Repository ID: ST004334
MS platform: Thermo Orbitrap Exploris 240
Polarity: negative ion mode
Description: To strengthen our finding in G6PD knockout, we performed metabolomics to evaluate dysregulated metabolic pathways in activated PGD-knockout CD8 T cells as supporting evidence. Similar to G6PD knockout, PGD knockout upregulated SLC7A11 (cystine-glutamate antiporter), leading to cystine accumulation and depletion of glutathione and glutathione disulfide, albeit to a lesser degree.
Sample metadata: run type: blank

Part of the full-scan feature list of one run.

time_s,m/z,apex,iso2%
1123,91.030,4.9e3,-
1123,161.082,3.5e3,-
1123,164.072,3.3e3,-
1124,312.904,6.7e3,-
1124,330.894,4.4e3,-
1124,250.100,4.1e3,-
1124,203.056,4.0e3,-
1124,188.914,3.8e3,-
1124,237.993,3.8e3,-
1124,163.025,3.7e3,-
1126,141.021,4.3e3,-
1130,201.113,4.2e3,-
1132,276.937,4.7e3,-
1132,158.127,4.2e3,-
1132,127.001,3.7e3,-
1133,432.849,3.7e3,-
1133,363.110,3.6e3,-
1133,110.976,3.5e3,-
1135,313.947,3.7e3,-
1137,174.952,2.9e4,-
1137,174.943,1.3e4,-
1137,138.988,4.3e3,-
1137,391.197,3.5e3,-
1137,309.102,3.3e3,-
1139,312.972,3.7e3,-
1140,254.961,1.5e4,-
1140,194.900,9.3e3,-
1140,203.086,4.1e3,-
1140,223.020,3.7e3,-
1142,71.014,4.2e3,-
1142,487.856,3.8e3,-
1142,186.077,3.6e3,-
1142,311.902,3.2e3,-
1144,418.861,4.0e3,-
1144,162.982,4.0e3,-
1146,203.093,4.2e3,-
1148,194.900,9.5e3,-
1148,215.056,4.2e3,-
1148,159.009,4.2e3,-
1148,255.921,3.7e3,-
1148,184.994,3.3e3,-
1149,204.971,3.7e3,-
1151,203.030,4.2e3,-
1151,141.021,3.4e3,-
1151,199.987,3.0e3,-
1153,199.134,4.6e3,-
1153,269.212,3.4e3,-
1155,132.868,3.3e3,-
1157,106.041,3.3e4,-
1157,172.963,4.7e3,-
1158,91.030,8.4e3,-
1158,382.893,3.6e3,-
1158,178.984,3.3e3,-
1162,174.952,3.0e4,-
1162,96.972,1.1e4,-
1162,112.040,3.2e3,-
1164,114.936,7.6e3,-
1167,174.943,1.2e4,-
1169,252.918,1.6e4,-
1173,214.880,6.7e3,-
1173,262.953,4.0e3,-
1176,155.006,3.1e3,-
1178,96.984,5.5e3,-
1178,295.086,3.4e3,-
1178,168.042,3.2e3,-
1180,172.953,5.8e3,-
1180,245.103,3.4e3,-
1182,139.051,3.5e3,-
1187,227.693,1.2e4,-
1193,201.113,3.4e3,-
